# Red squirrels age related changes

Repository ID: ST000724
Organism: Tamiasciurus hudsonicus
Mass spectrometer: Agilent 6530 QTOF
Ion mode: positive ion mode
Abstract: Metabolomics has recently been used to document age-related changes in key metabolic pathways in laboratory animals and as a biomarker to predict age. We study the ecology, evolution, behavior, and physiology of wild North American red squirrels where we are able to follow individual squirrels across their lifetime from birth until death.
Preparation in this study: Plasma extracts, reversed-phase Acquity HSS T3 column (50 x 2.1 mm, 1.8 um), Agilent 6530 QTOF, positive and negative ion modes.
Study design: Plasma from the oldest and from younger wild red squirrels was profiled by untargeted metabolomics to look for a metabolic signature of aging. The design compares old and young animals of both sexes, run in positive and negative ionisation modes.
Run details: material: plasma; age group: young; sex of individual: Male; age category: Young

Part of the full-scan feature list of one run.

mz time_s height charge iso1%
275.128 968 3.4e3 - -
253.147 968 2.9e3 - -
185.153 968 2.4e3 1 16
197.154 969 3.6e3 - -
275.131 969 2.4e3 - -
237.148 970 1.3e4 - -
215.164 970 2.6e3 - -
520.231 971 2.9e3 - -
571.237 971 5.8e3 - -
281.173 972 7.7e3 - -
140.994 972 2.4e3 - -
186.985 974 2.9e3 - -
348.275 976 4.2e3 1 26
287.135 976 3.2e3 - -
309.116 977 3.9e3 - -
143.963 977 6.8e3 - -
250.178 978 1.2e4 - -
515.298 981 4.6e3 1 30
183.079 981 3.0e3 - -
421.274 982 3.8e3 1 33
777.693 984 8.8e3 1 19
97.969 984 6.7e3 - -
384.275 987 2.9e3 1 31
143.960 988 7.1e3 - -
479.227 991 8.8e3 1 33
281.212 991 1.1e4 1 24
457.244 991 4.2e3 1 27
248.100 991 2.7e3 - -
140.993 993 2.7e3 - -
168.983 993 3.5e3 - -
277.180 994 1.3e4 1 21
299.163 994 9.6e3 1 19
330.264 994 3.6e3 - -
193.120 995 3.8e3 - -
387.181 998 1.2e4 1 27
404.208 998 6.8e3 - -
388.184 998 3.1e3 - -
182.985 999 1.1e4 - -
223.167 1001 7.8e3 - -
289.176 1001 3.1e3 - -
323.185 1003 2.6e3 - -
227.165 1004 8.6e3 1 16
235.132 1004 6.2e3 - -
213.149 1004 3.7e3 - -
195.138 1004 1.1e4 1 17
253.144 1004 4.2e3 1 20
167.076 1004 2.3e3 - -
271.089 1006 3.7e3 - -
240.068 1006 2.7e3 - -
255.160 1007 4.5e3 - -
401.246 1007 4.0e3 1 19
277.142 1007 8.2e3 1 15
194.118 1008 1.2e4 - -
273.146 1009 1.0e4 1 18
251.164 1009 7.6e3 1 16
201.185 1009 5.6e3 1 16
197.095 1010 3.3e3 1 17
183.174 1010 2.9e3 - -
661.355 1010 2.4e3 1 32
143.993 1012 3.0e3 - -
249.150 1013 9.8e3 1 19
344.096 1013 2.4e3 - -
203.143 1013 5.6e3 1 19
519.273 1013 3.1e3 1 41
328.124 1013 2.8e3 1 22
257.117 1014 3.7e3 1 21
164.566 1014 3.2e3 - -
235.135 1015 4.2e3 - -
143.960 1015 7.1e3 - -
129.983 1015 2.8e3 - -
493.294 1016 2.7e3 1 35
183.174 1016 3.0e3 - -
201.185 1017 5.5e3 - -
295.226 1017 3.1e3 - -
143.993 1017 3.0e3 - -
285.183 1017 3.0e3 - -
353.230 1018 9.9e3 1 23
263.197 1018 2.5e3 1 30
185.102 1018 2.4e3 - -
362.219 1021 3.2e3 1 30
169.158 1021 3.6e3 - -
192.075 1021 2.7e3 2 20
367.175 1022 9.8e3 1 21
353.225 1022 5.8e3 - -
143.962 1023 7.6e3 - -
313.183 1023 4.1e3 1 16
303.230 1024 2.4e3 - -
237.149 1024 2.3e3 - -
359.221 1024 3.9e3 1 31
162.625 1024 3.4e3 - -
324.245 1025 4.8e3 1 30
227.163 1026 4.1e3 - -
142.064 1026 2.6e3 - -
245.173 1026 2.3e3 - -
227.166 1026 4.2e3 1 28
350.988 1026 2.9e3 1 14
348.990 1026 2.8e3 - -
309.205 1027 3.5e3 1 25
383.170 1029 7.3e3 1 17
201.185 1030 4.9e3 1 19
